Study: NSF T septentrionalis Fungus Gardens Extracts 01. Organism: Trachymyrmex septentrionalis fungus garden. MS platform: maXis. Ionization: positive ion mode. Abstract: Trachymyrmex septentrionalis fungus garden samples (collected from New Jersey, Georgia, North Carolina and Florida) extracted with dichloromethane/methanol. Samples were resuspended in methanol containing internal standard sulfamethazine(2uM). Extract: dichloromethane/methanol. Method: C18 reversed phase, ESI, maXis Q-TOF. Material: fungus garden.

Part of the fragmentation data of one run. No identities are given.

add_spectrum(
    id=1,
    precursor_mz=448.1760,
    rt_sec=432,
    mz_values=[448.1747, 404.1853, 405.1911, 218.1319, 217.1228, 232.0398, 406.1857, 384.1078, 393.1902, 369.3074, 293.0969, 394.2031, 393.1509],
    intensity_values=[100, 68, 14, 8, 6, 6, 5, 4, 3, 2, 2, 2, 2]
)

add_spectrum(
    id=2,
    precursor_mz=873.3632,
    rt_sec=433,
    mz_values=[448.1764, 404.1858, 449.1785, 450.1749, 405.1881],
    intensity_values=[100, 21, 21, 6, 5]
)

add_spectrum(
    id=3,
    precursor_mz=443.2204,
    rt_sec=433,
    mz_values=[382.2042, 272.0606, 210.0600, 228.0713, 184.0415, 393.1926, 383.2106, 273.0697, 184.0673, 254.1787, 274.0462, 339.1657, 294.0711, 209.1306, 177.1309, 212.0506, 211.0616, 230.0643],
    intensity_values=[100, 98, 87, 79, 48, 28, 26, 25, 22, 21, 20, 19, 19, 19, 17, 17, 16, 16]
)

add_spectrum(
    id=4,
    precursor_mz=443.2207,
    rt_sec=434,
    mz_values=[272.0586, 228.0724, 382.2083, 211.0616, 210.0621, 357.1808, 383.2030, 236.1254, 273.0579, 184.0430, 274.0604, 185.0442, 272.1132, 441.2700, 255.0422, 174.0261, 198.0588, 393.1956],
    intensity_values=[100, 41, 38, 30, 29, 20, 19, 19, 17, 16, 15, 13, 11, 11, 10, 10, 10, 9]
)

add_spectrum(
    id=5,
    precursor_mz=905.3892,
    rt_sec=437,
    mz_values=[448.1759, 480.2004, 404.1858, 481.2079, 405.1993, 383.2075, 449.1736, 173.1344, 528.2530, 578.5013, 427.2180, 382.1896, 544.2141, 903.5101, 817.9589, 512.1338, 301.2710, 329.9972],
    intensity_values=[100, 89, 81, 31, 17, 16, 12, 12, 12, 11, 11, 11, 10, 9, 8, 8, 8, 8]
)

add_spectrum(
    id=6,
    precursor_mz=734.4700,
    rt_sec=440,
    mz_values=[211.1330, 229.1426, 311.2500, 439.2586, 307.2639, 358.1940, 411.2054, 493.1823, 559.0762, 528.1356, 560.3176, 472.3629, 415.1669, 659.3907, 589.0776, 261.9215, 469.1280, 696.5473],
    intensity_values=[100, 52, 49, 33, 26, 25, 20, 18, 18, 17, 16, 16, 15, 15, 15, 14, 14, 14]
)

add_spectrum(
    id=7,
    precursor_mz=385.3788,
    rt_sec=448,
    mz_values=[324.3280, 325.3297, 224.1042, 324.3968, 274.2049, 283.2038, 356.1170, 251.1817, 326.3301, 320.9926],
    intensity_values=[100, 26, 6, 6, 4, 4, 4, 4, 4, 3]
)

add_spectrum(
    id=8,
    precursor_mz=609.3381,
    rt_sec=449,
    mz_values=[609.3353, 283.2617, 437.2305, 240.1113, 263.1655, 448.9169, 347.1663, 318.1561, 491.2604, 529.4118, 301.1704, 451.2784, 498.2734, 607.3090, 375.7151, 549.2820, 466.2819, 323.2704],
    intensity_values=[100, 35, 9, 9, 9, 8, 7, 7, 7, 7, 7, 6, 6, 6, 6, 6, 6, 6]
)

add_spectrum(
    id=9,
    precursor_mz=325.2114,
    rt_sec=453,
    mz_values=[308.2126, 186.2199, 287.1533, 310.2977, 247.9609],
    intensity_values=[100, 78, 74, 74, 36]
)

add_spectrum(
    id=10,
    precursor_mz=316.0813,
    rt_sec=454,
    mz_values=[260.0197, 233.0182, 316.0804, 261.0189, 166.9872, 200.0380, 216.0607, 235.0187, 233.1407, 224.0925, 199.1492, 206.0752, 297.1757, 224.1140, 244.0785, 282.0308, 258.0701, 164.9668],
    intensity_values=[100, 40, 37, 29, 19, 12, 10, 9, 8, 8, 8, 7, 7, 7, 7, 7, 7, 7]
)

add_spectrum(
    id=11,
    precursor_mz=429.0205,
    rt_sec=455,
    mz_values=[262.0379, 263.0349, 312.3092, 296.1288, 342.2694, 173.1756, 268.2049, 320.2005, 426.3661, 246.9878, 236.0621, 207.0486, 369.0817, 360.2722, 352.0628, 359.1780, 427.2803, 264.0292],
    intensity_values=[100, 19, 17, 15, 13, 13, 13, 13, 12, 11, 11, 9, 8, 7, 7, 7, 7, 7]
)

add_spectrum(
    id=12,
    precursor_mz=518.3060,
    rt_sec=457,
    mz_values=[310.1793, 414.2456, 188.1441, 415.2457, 392.1992, 189.1783, 336.1955, 251.1845, 295.8408, 483.1118, 311.1776, 461.1545, 197.1085, 428.0941, 518.3135, 221.1319, 173.0402, 228.1006],
    intensity_values=[100, 93, 45, 40, 15, 15, 14, 13, 12, 11, 11, 11, 11, 10, 10, 10, 10, 10]
)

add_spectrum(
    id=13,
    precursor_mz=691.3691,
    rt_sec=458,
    mz_values=[691.3679, 309.2779, 283.2675, 571.4172, 441.2246, 182.0521, 188.1035, 349.1850, 427.2199, 186.1251, 333.1826, 393.2097, 618.8388, 236.0667, 451.2148, 589.4507, 561.2529, 339.2831],
    intensity_values=[100, 22, 13, 11, 9, 9, 7, 7, 7, 6, 6, 6, 6, 6, 6, 6, 5, 5]
)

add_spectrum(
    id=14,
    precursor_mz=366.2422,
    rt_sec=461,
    mz_values=[366.2427, 198.9582, 326.2134, 249.0969, 323.1453, 325.2231, 327.1868, 311.1787, 197.9494, 298.3675],
    intensity_values=[100, 14, 12, 9, 8, 8, 7, 7, 6, 5]
)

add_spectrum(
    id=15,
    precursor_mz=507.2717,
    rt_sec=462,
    mz_values=[507.2697, 359.1870, 425.9879, 427.3474, 461.3012, 228.0787, 273.1091, 442.0023, 430.2472, 429.2839, 297.9014, 283.2703, 376.8043, 392.2007, 272.1516, 336.1813, 481.2555, 446.3266],
    intensity_values=[100, 8, 7, 4, 4, 3, 3, 3, 3, 3, 3, 3, 3, 3, 3, 3, 3, 3]
)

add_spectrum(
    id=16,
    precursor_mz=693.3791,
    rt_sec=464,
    mz_values=[693.3801, 690.6534, 567.8325, 326.1695, 639.3536, 188.1051, 631.4429, 457.3096, 383.2153, 456.2351, 319.1888, 209.0870, 488.1676, 283.2629, 412.7935, 487.0842, 177.1483, 551.5034],
    intensity_values=[100, 11, 11, 10, 9, 8, 8, 8, 7, 7, 7, 7, 7, 7, 7, 7, 7, 6]
)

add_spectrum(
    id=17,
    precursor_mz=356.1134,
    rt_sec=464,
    mz_values=[356.1130, 266.0630, 300.0529, 189.1267, 322.1237, 301.0554, 323.1315, 207.0812, 267.0694, 240.0454, 193.0694, 265.0528, 190.1358, 179.9929, 310.1336, 175.1163, 239.0356, 296.2962],
    intensity_values=[100, 30, 28, 16, 14, 9, 8, 8, 6, 6, 6, 5, 5, 5, 5, 4, 4, 4]
)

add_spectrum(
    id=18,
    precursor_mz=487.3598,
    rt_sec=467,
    mz_values=[487.3613, 485.2509, 191.1408, 175.1119, 200.9931, 397.6549, 425.3270, 451.1981, 232.0892, 405.3102, 228.0904, 238.9921, 201.1598, 403.1878, 449.1546, 431.1661, 380.2025, 212.0544],
    intensity_values=[100, 19, 4, 3, 3, 3, 3, 2, 2, 2, 2, 2, 2, 2, 2, 2, 2, 2]
)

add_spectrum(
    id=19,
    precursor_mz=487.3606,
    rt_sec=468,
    mz_values=[487.3601, 485.2495, 343.2907, 360.8200, 256.1959, 221.0195, 211.0689, 303.0017, 359.1822, 423.1778, 485.4503, 429.1908, 301.3750, 269.1478],
    intensity_values=[100, 48, 7, 6, 5, 5, 5, 4, 4, 4, 4, 3, 3, 2]
)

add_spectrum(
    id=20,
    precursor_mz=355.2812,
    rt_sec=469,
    mz_values=[355.2819, 168.0221, 256.2626, 289.0954, 208.0877, 315.1183, 302.0436],
    intensity_values=[100, 10, 6, 6, 5, 4, 4]
)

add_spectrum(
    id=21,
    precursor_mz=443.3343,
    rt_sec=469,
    mz_values=[443.3333, 327.1705, 328.1809, 249.1295, 274.1363, 406.3081, 327.2206, 341.1781, 330.0603, 410.8908, 441.2135, 422.3961, 250.1317, 255.0635, 325.7932, 412.2101, 379.0977, 441.2851],
    intensity_values=[100, 11, 9, 5, 4, 4, 3, 3, 3, 3, 3, 3, 3, 3, 3, 2, 2, 2]
)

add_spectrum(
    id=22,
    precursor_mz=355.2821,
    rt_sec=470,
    mz_values=[355.2805, 296.2978, 199.9774, 189.1439, 248.0529, 341.2169, 339.2241, 157.0726, 245.1651, 298.0486],
    intensity_values=[100, 13, 12, 11, 10, 10, 7, 6, 6, 4]
)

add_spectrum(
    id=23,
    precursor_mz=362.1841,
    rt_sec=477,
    mz_values=[298.1614, 303.1091, 285.0979, 248.1166, 360.3563, 267.0904, 268.2924, 331.0706, 362.1878, 257.1255, 312.1384, 322.2116, 282.2790, 340.3201, 283.8428, 307.1885, 221.0293, 359.6581],
    intensity_values=[100, 71, 70, 70, 50, 46, 33, 33, 28, 24, 22, 21, 20, 20, 12, 12, 11, 10]
)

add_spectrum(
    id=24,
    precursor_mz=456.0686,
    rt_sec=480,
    mz_values=[289.0840, 207.0050, 272.0551, 290.0861, 255.0956, 179.9936, 191.9923, 312.9894, 208.0071, 209.0016, 181.0020, 256.1008, 228.0865, 280.0159, 257.1132, 273.0653, 182.0094, 292.0798],
    intensity_values=[100, 66, 40, 29, 25, 19, 17, 15, 13, 12, 12, 11, 9, 7, 7, 6, 6, 5]
)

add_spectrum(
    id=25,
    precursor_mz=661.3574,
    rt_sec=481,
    mz_values=[661.3548, 311.2926, 495.2620, 445.2254, 659.3712, 659.2906, 514.2952, 329.0353, 407.2614, 331.2025, 586.3361, 579.3699, 340.1560, 428.3025, 464.2418, 659.4059, 313.1452, 563.5139],
    intensity_values=[100, 41, 5, 5, 5, 5, 5, 4, 4, 4, 4, 4, 4, 4, 4, 4, 4, 4]
)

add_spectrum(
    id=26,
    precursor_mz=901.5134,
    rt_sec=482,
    mz_values=[401.2174, 901.5154, 255.1584, 211.1319, 445.2524, 229.1428, 629.3524, 173.0822, 345.1530, 483.2973, 309.1267, 446.2603, 457.2749, 574.2845, 575.5095, 592.7336, 847.4482, 217.1030],
    intensity_values=[100, 98, 61, 49, 46, 41, 33, 29, 24, 21, 18, 18, 17, 16, 16, 15, 15, 14]
)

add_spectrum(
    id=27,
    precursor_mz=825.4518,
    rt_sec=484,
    mz_values=[211.1324, 369.1810, 361.1199, 311.2962, 357.1917, 269.0935, 229.1419, 362.1251, 351.1660, 822.1979, 480.2298, 437.2422, 339.1807, 457.2793, 707.3862, 633.0936, 203.0688, 354.1489],
    intensity_values=[100, 51, 44, 43, 31, 31, 27, 24, 23, 23, 22, 22, 22, 21, 21, 20, 20, 19]
)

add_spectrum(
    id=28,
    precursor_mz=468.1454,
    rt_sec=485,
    mz_values=[364.0817, 468.1460, 368.3501, 311.2919, 365.0874, 260.0171, 286.0316, 390.0877, 312.0486, 287.1411, 366.0767, 211.1481, 369.3565, 328.3317, 371.3554, 255.0884, 209.0877, 272.0309],
    intensity_values=[100, 69, 62, 27, 22, 16, 12, 11, 11, 10, 10, 9, 8, 5, 5, 4, 4, 4]
)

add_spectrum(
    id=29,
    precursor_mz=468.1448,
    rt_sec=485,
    mz_values=[364.0797, 468.1443, 368.3513, 365.0837, 311.2924, 287.1404, 312.0504, 369.3526, 286.0351, 390.0962, 223.1104, 312.2990, 260.0217, 209.0947, 288.1457, 328.3258, 287.0332, 211.1473],
    intensity_values=[100, 85, 44, 29, 25, 18, 15, 14, 13, 13, 10, 8, 8, 6, 6, 5, 5, 5]
)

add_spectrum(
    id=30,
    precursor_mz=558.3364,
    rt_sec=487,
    mz_values=[239.1430, 343.2088, 240.1461, 523.2301, 265.1609, 342.1749, 368.1129, 341.3215, 340.3177, 313.2865, 225.1288, 501.2738, 207.1152, 349.0070, 558.3376, 266.1777, 233.1777, 542.3414],
    intensity_values=[100, 75, 20, 19, 18, 17, 16, 13, 12, 12, 11, 11, 11, 11, 11, 11, 10, 10]
)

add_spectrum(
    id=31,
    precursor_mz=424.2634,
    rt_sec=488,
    mz_values=[251.1439, 329.1914, 301.1579, 223.1129, 252.1423, 391.2148, 225.1228, 229.0682, 251.0726, 330.1910, 281.1008, 361.2071, 266.0894, 190.0456, 245.0338, 299.0926, 226.1418, 287.1406],
    intensity_values=[100, 37, 34, 22, 14, 10, 10, 6, 6, 6, 5, 5, 5, 5, 5, 5, 4, 4]
)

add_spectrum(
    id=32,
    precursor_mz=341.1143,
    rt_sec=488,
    mz_values=[259.0349, 260.0386, 226.0558, 227.0647, 261.0293, 206.0992, 299.2127, 176.1512, 267.0828, 262.0478, 207.1021, 196.1723, 305.1322, 175.1332, 293.1080, 299.0866],
    intensity_values=[100, 20, 19, 13, 7, 7, 5, 5, 4, 4, 4, 4, 4, 3, 3, 3]
)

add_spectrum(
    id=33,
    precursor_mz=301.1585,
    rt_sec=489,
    mz_values=[223.1118, 224.1149, 301.1581, 195.0809, 194.0731, 181.0656, 180.0905, 208.0866, 205.1027, 209.0894, 223.1516, 177.0701],
    intensity_values=[100, 34, 17, 10, 7, 6, 6, 6, 5, 5, 4, 4]
)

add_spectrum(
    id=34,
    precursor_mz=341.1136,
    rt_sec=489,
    mz_values=[259.0359, 260.0417, 226.0599, 261.0341, 206.0993, 175.1403, 341.1120, 225.1258, 242.0090],
    intensity_values=[100, 19, 13, 9, 5, 5, 4, 3, 3]
)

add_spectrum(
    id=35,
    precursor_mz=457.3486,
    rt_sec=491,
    mz_values=[457.3489, 198.0352, 260.2405, 291.1955, 439.4275, 455.3333, 234.1534, 333.0692, 211.1716, 397.2375, 259.2399, 262.0095, 439.2507, 207.0107, 399.1592, 403.1294, 413.2486, 420.2237],
    intensity_values=[100, 4, 3, 3, 3, 3, 3, 2, 2, 2, 2, 2, 2, 2, 2, 2, 2, 2]
)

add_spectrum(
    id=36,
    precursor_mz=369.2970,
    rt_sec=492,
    mz_values=[369.2964, 341.2444, 335.1262, 350.2245, 310.1527, 367.2660, 353.3506, 188.1426],
    intensity_values=[100, 6, 5, 5, 5, 5, 4, 4]
)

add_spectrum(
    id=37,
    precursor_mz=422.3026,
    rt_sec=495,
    mz_values=[422.3017, 404.2932, 251.1446, 252.1496, 223.1082, 397.2253, 405.2940, 287.1429, 404.3542, 340.1454, 297.1066, 257.1427, 225.1266, 177.1672, 284.1074, 309.2599, 299.1366, 337.2006],
    intensity_values=[100, 41, 17, 9, 7, 7, 6, 4, 4, 4, 4, 4, 4, 3, 3, 3, 3, 2]
)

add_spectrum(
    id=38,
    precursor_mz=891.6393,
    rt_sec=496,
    mz_values=[382.3085, 383.3146, 283.2642, 343.1991, 191.1449, 415.2523, 284.2611, 384.3163, 602.7766, 511.3789, 342.2761, 741.4424, 798.8978, 509.2987, 510.3545, 507.2136, 718.9265, 761.4681],
    intensity_values=[100, 32, 12, 10, 10, 5, 4, 4, 4, 4, 4, 4, 3, 3, 3, 3, 3, 3]
)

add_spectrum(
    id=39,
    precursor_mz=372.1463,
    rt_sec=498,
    mz_values=[316.0847, 260.0241, 372.1439, 317.0896, 261.0175, 369.2948, 242.2060, 370.3235, 191.1420, 272.1774, 316.3322, 316.2823],
    intensity_values=[100, 51, 49, 21, 19, 17, 9, 8, 8, 7, 4, 4]
)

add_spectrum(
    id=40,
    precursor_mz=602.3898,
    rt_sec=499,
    mz_values=[413.2193, 239.1398, 585.3738, 211.1287, 471.2655, 360.0411, 586.3881, 415.1755, 579.3448, 366.0856, 569.3153, 301.1527, 300.0530, 407.2019, 302.0453, 581.5369, 585.7516, 382.7199],
    intensity_values=[100, 88, 52, 36, 33, 25, 24, 24, 22, 22, 21, 19, 19, 19, 18, 18, 17, 17]
)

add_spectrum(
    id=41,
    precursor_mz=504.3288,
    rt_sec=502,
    mz_values=[504.3335, 332.1797, 444.3170, 236.1276, 392.2004, 445.3204, 254.1372, 247.0869, 190.1210, 237.1339, 298.1137, 208.1288, 270.1270, 260.1226, 218.1140, 306.1841, 393.2069, 446.3327],
    intensity_values=[100, 88, 82, 71, 46, 35, 30, 26, 19, 19, 17, 17, 17, 15, 14, 14, 13, 11]
)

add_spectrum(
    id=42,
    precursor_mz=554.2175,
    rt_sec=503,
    mz_values=[191.1432, 387.2318, 554.2217, 364.0828, 388.2354, 450.1611, 192.1492, 215.1427, 552.5067, 491.3339, 344.6880, 404.1236, 305.1288, 370.2316, 195.0887, 192.0807, 365.0814, 176.9919],
    intensity_values=[100, 37, 25, 24, 24, 14, 14, 12, 11, 11, 10, 10, 9, 9, 8, 8, 8, 7]
)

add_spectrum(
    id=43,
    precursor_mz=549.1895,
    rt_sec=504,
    mz_values=[395.0497, 184.0425, 228.0658, 377.0438, 378.0414, 379.0481, 382.2050, 229.0712, 167.9932, 397.0457, 182.8310, 396.0565, 224.0092, 379.2637, 168.0088, 309.2772, 292.2428, 230.0702],
    intensity_values=[100, 92, 86, 69, 63, 34, 31, 31, 30, 30, 24, 24, 24, 23, 21, 21, 20, 20]
)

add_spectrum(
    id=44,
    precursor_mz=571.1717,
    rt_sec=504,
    mz_values=[571.1688, 404.1881, 399.0302, 541.6024, 569.3916, 401.1698, 398.9894, 177.0975, 266.0012, 487.4753, 504.3858, 287.0769, 504.3396, 263.1212, 498.2989, 378.1602, 303.1407, 405.2131],
    intensity_values=[100, 48, 47, 17, 17, 17, 16, 15, 15, 15, 15, 15, 14, 14, 13, 13, 13, 13]
)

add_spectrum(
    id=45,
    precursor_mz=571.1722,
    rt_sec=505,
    mz_values=[571.1712, 404.1829, 399.0273, 401.0260, 191.1451, 224.1320, 274.0654, 515.3024, 216.1380, 289.2096, 406.1888, 383.3532, 269.0843, 281.1883, 456.2673, 342.0490, 340.3233, 244.0057],
    intensity_values=[100, 52, 30, 18, 13, 11, 10, 10, 10, 10, 9, 8, 8, 8, 8, 8, 8, 7]
)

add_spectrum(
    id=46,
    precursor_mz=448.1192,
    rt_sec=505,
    mz_values=[279.9328, 199.9644, 281.9299, 280.9355, 200.9708, 201.9658, 283.2418, 197.9441, 261.9202, 369.2954],
    intensity_values=[100, 27, 22, 11, 7, 5, 4, 4, 3, 3]
)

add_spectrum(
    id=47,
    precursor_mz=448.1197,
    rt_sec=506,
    mz_values=[279.9319, 199.9644, 200.9679, 280.9341, 374.1635, 263.9223, 281.1880, 334.2525, 191.1429, 281.9503, 281.9282, 310.2832, 221.9994, 321.2000, 415.1629, 166.9866, 330.2564, 445.3069],
    intensity_values=[100, 50, 17, 17, 11, 10, 9, 9, 8, 8, 7, 7, 7, 7, 7, 6, 6, 6]
)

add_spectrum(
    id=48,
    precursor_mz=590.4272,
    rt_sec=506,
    mz_values=[587.4108, 588.4162, 280.1504, 569.5285, 574.3174, 531.3362, 494.3653, 386.0966, 545.3533, 535.2883, 418.3171, 590.4310, 283.1825, 570.5182, 433.0037, 534.3058, 574.4926, 530.3251],
    intensity_values=[100, 56, 18, 9, 7, 7, 7, 7, 6, 6, 6, 6, 6, 6, 5, 5, 5, 5]
)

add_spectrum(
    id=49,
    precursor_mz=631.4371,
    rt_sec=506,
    mz_values=[631.4353, 477.2821, 571.1794, 627.3455, 532.3135, 627.3913, 404.1833, 315.1923, 565.3564, 469.3284, 573.1811, 313.1927, 479.2861, 628.4484, 433.2505, 477.9282, 376.3145, 310.0752],
    intensity_values=[100, 65, 17, 13, 13, 13, 12, 12, 12, 11, 11, 11, 11, 11, 10, 10, 10, 9]
)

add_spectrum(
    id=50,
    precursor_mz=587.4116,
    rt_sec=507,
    mz_values=[587.4117, 569.5394, 331.2185, 277.0635, 280.1502, 421.2554, 355.1063, 470.3343, 234.1447, 297.2850, 302.1543, 381.1302, 281.1414, 299.2514, 285.2561, 570.5312, 290.1703, 385.1559],
    intensity_values=[100, 14, 8, 8, 8, 7, 6, 6, 5, 5, 5, 4, 4, 4, 4, 4, 4, 4]
)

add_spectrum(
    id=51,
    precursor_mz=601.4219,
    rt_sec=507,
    mz_values=[389.2511, 543.3713, 331.2073, 481.2456, 448.2900, 585.3665, 284.1814, 521.3968, 333.1908, 279.8973, 436.1527, 213.1364, 318.6857, 447.2864, 281.1435, 367.2744, 187.1300, 279.2107],
    intensity_values=[100, 64, 63, 54, 49, 45, 45, 45, 43, 42, 42, 38, 38, 38, 38, 37, 36, 36]
)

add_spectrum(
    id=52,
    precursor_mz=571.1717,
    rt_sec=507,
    mz_values=[571.1708, 404.1862, 399.0263, 569.5331, 377.0436, 332.2170, 405.1867, 400.0306, 232.0372, 244.0150, 313.2069, 333.2432, 313.2924, 401.0243, 533.3462, 317.2389, 368.3437, 282.1344],
    intensity_values=[100, 36, 27, 25, 9, 8, 7, 6, 6, 5, 5, 4, 4, 4, 3, 3, 3, 3]
)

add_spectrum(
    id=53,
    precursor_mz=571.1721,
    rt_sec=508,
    mz_values=[571.1723, 399.0247, 569.5374, 404.1907, 377.0380, 331.2147, 406.1860, 334.2518, 381.7592, 176.0650, 333.2479, 509.3943, 315.2379, 337.1952, 402.0250, 313.3008, 221.1518, 479.2878],
    intensity_values=[100, 24, 21, 18, 8, 7, 4, 4, 3, 3, 3, 3, 3, 3, 3, 3, 3, 3]
)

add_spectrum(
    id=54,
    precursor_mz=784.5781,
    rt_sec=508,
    mz_values=[309.2785, 725.5381, 310.2818, 669.5164, 308.1754, 327.1760, 537.2598, 339.0982, 549.4810, 571.1846, 781.3727, 312.2350, 311.2874, 750.2596, 375.3385, 546.4564, 592.2957, 221.1886],
    intensity_values=[100, 14, 13, 7, 5, 5, 5, 4, 4, 4, 4, 4, 4, 4, 4, 4, 4, 3]
)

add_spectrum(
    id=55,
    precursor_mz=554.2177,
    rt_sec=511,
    mz_values=[239.1427, 240.1470, 355.0671, 554.2206, 299.0634, 498.1560, 225.0446, 285.0095, 316.0904, 286.0139, 281.0464, 300.0530, 223.0639, 387.2261],
    intensity_values=[100, 15, 14, 14, 9, 8, 6, 6, 6, 5, 3, 3, 3, 3]
)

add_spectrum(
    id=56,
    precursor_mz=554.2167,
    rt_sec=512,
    mz_values=[239.1417, 355.0706, 225.0453, 299.0625, 223.0641, 285.0100, 356.0703, 554.2220, 301.0593, 498.1560, 240.1466, 303.0196, 373.0820, 356.1121, 357.0636, 300.0555, 241.1441, 387.2283],
    intensity_values=[100, 48, 43, 33, 23, 21, 14, 12, 11, 11, 11, 10, 10, 9, 9, 8, 8, 7]
)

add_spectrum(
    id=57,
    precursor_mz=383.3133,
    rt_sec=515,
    mz_values=[383.3113, 203.0165, 212.1999, 195.1653, 162.9919, 172.9821, 222.0828, 219.0451, 173.0027, 231.0423, 297.1223, 264.2678, 303.2974, 346.6731, 185.0555, 185.0118, 195.0447, 330.2763],
    intensity_values=[100, 8, 7, 7, 7, 6, 6, 6, 6, 5, 5, 5, 5, 5, 5, 5, 5, 5]
)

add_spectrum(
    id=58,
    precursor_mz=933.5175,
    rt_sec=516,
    mz_values=[933.5257, 197.1546, 814.2980, 506.2375, 761.4273, 606.5450, 473.2336, 850.8721, 564.5061, 625.1045, 931.5054, 357.2273, 591.4846, 686.4186, 358.1905, 539.3033, 211.1362, 206.8890],
    intensity_values=[100, 7, 7, 6, 6, 6, 6, 6, 5, 5, 5, 5, 5, 5, 5, 5, 5, 5]
)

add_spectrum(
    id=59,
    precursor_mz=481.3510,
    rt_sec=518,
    mz_values=[481.3492, 259.0712, 437.3398, 252.1163, 273.1241, 442.3895, 175.0834, 237.1111, 333.2054, 421.3181, 315.0976, 478.2894, 421.2920, 258.0843, 479.2629, 361.9142, 359.0464, 368.2655],
    intensity_values=[100, 17, 16, 16, 15, 13, 13, 12, 11, 11, 10, 10, 10, 9, 9, 9, 7, 6]
)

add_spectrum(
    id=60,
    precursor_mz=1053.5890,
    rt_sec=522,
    mz_values=[935.5277, 936.5388, 229.1382, 211.1359, 439.2679, 892.5049, 742.1070, 597.3204, 277.1866, 1051.4340, 194.1221, 329.2350, 667.3402, 851.4055, 337.0881, 330.2343, 457.2611, 406.3364],
    intensity_values=[100, 76, 32, 29, 20, 19, 16, 15, 14, 14, 14, 14, 14, 14, 14, 13, 13, 13]
)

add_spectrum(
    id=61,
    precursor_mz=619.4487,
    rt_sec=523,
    mz_values=[311.2942, 362.2419, 326.9221, 237.0751, 455.2685, 432.2576, 381.2997, 284.2924, 419.2316, 427.3164, 219.1363, 525.2886, 379.2118, 503.0151, 430.2785, 474.3518, 484.2778, 505.3407],
    intensity_values=[100, 19, 17, 16, 16, 16, 14, 13, 13, 13, 13, 12, 12, 12, 11, 11, 11, 11]
)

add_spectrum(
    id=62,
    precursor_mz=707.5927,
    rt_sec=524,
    mz_values=[377.3158, 563.4995, 707.5851, 378.3149, 395.3207, 233.1797, 597.3375, 623.3831, 704.4997, 396.3138, 217.1573, 361.0382, 564.4968, 705.5122, 321.2752, 242.0543, 299.0602, 379.3093],
    intensity_values=[100, 55, 34, 33, 31, 29, 22, 19, 19, 19, 18, 17, 16, 16, 16, 16, 16, 16]
)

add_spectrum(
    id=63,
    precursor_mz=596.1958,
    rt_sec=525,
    mz_values=[596.1950, 446.0904, 191.1440, 540.1341, 447.0923, 383.2233, 448.0895, 384.2262, 541.1319, 192.1477, 390.0356, 323.1971, 406.0617, 281.1554, 338.2251, 175.1107, 415.1838, 407.0620],
    intensity_values=[100, 42, 34, 28, 16, 9, 8, 7, 6, 6, 5, 5, 4, 4, 4, 4, 3, 3]
)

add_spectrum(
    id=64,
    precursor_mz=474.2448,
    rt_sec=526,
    mz_values=[418.1817, 474.2434, 191.1426, 419.1793, 268.0788, 324.1393, 192.1443, 213.1671, 222.0011, 234.1379, 403.2030, 334.0810, 222.1283, 472.3031, 309.2260, 173.1337, 269.0808, 472.4295],
    intensity_values=[100, 52, 43, 22, 13, 12, 11, 6, 6, 6, 6, 6, 5, 4, 4, 4, 4, 4]
)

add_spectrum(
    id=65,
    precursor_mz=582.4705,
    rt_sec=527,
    mz_values=[368.3511, 369.3568, 311.2938, 312.2920, 411.7480, 566.3175, 447.3117, 528.3389, 505.3345, 289.1684, 447.2849, 289.2318, 394.3774, 395.3648, 506.2899, 355.2027, 284.3002, 327.3106],
    intensity_values=[100, 68, 67, 29, 14, 13, 12, 11, 11, 10, 9, 9, 9, 9, 8, 8, 7, 7]
)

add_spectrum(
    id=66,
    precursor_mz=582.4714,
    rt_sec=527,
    mz_values=[368.3513, 311.2959, 369.3543, 312.2953, 393.2223, 567.4449, 579.5383, 582.4723, 370.3660, 387.1184, 380.9130, 503.1923, 394.2146, 306.0672, 385.2220, 526.3516, 264.1203, 465.3476],
    intensity_values=[100, 38, 24, 10, 10, 9, 8, 8, 7, 7, 7, 6, 6, 6, 6, 6, 6, 6]
)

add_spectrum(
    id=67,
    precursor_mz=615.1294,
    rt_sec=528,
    mz_values=[448.1385, 449.1423, 314.0609, 191.1422, 295.2027, 237.0800, 450.1630, 450.1363, 477.2701, 239.1382, 449.2702, 313.0676, 425.2841, 300.0454, 437.1746, 424.2565, 253.1584, 452.1981],
    intensity_values=[100, 36, 17, 16, 12, 11, 11, 10, 10, 9, 8, 8, 8, 7, 7, 7, 7, 7]
)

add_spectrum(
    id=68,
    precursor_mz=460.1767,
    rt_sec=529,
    mz_values=[237.1265, 356.1122, 294.1947, 207.0767, 209.1341, 279.1695, 300.0521, 238.1324, 293.1897, 406.1117, 169.1055, 356.6895, 222.1231, 458.3204, 210.1382, 237.8562, 357.1139, 216.1476],
    intensity_values=[100, 77, 42, 41, 37, 31, 30, 28, 25, 21, 20, 19, 17, 14, 12, 11, 10, 9]
)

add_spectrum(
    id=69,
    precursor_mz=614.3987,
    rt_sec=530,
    mz_values=[239.1441, 399.2681, 343.2042, 295.2006, 447.2649, 191.1405, 240.1446, 608.3525, 342.3257, 287.2135, 321.2300, 301.1520, 198.0920, 246.1301, 330.3108, 450.2570, 399.3777, 449.2706],
    intensity_values=[100, 67, 43, 25, 24, 20, 18, 16, 12, 11, 11, 11, 10, 10, 10, 10, 9, 9]
)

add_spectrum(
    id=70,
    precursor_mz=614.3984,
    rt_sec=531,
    mz_values=[239.1430, 295.2060, 399.2667, 343.2079, 191.1432, 448.2818, 447.2674, 400.2729, 240.1440, 401.2755, 191.2021, 463.2523, 344.2199, 441.2942, 611.3849, 560.1435, 384.3169, 321.2159],
    intensity_values=[100, 37, 35, 24, 23, 18, 10, 9, 9, 9, 7, 7, 7, 6, 6, 5, 5, 5]
)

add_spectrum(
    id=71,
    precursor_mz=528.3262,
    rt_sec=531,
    mz_values=[209.1305, 251.1413, 225.1277, 251.2011, 356.2182, 210.1370, 391.2137, 361.1381, 367.9490, 526.4654, 243.2092, 207.0796, 231.0879, 473.3000, 193.1020, 177.1130, 364.0641, 355.2036],
    intensity_values=[100, 40, 20, 19, 19, 18, 18, 16, 15, 15, 15, 14, 14, 14, 14, 13, 13, 12]
)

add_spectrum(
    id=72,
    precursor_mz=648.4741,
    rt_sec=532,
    mz_values=[351.2991, 369.3097, 352.2850, 333.2908, 633.5602, 370.3161, 387.3199, 397.3414, 533.2806, 369.4222, 646.4517, 568.4012, 423.3222, 318.7996, 247.2453, 377.3344, 364.2492, 377.4341],
    intensity_values=[100, 78, 39, 27, 25, 22, 22, 20, 12, 6, 6, 6, 5, 5, 5, 5, 5, 5]
)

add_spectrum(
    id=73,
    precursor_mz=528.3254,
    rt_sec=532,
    mz_values=[209.1348, 362.0690, 329.1944, 251.1429, 181.2149, 471.2837, 208.2557, 210.1408, 483.3750, 267.1332, 210.1638, 526.3682, 355.2133, 237.1178, 363.0603, 410.2207, 264.2328, 239.1408],
    intensity_values=[100, 56, 50, 16, 15, 14, 14, 13, 12, 11, 11, 10, 10, 9, 9, 9, 9, 9]
)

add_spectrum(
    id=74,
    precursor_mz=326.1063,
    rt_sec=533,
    mz_values=[199.9654, 242.2487, 200.9691, 201.9637, 243.2482, 165.9756, 256.2642, 324.3268, 166.9926, 168.0016, 268.2575, 244.2522, 257.2613, 261.2546, 246.9799],
    intensity_values=[100, 54, 30, 21, 16, 9, 8, 6, 6, 6, 5, 5, 4, 4, 3]
)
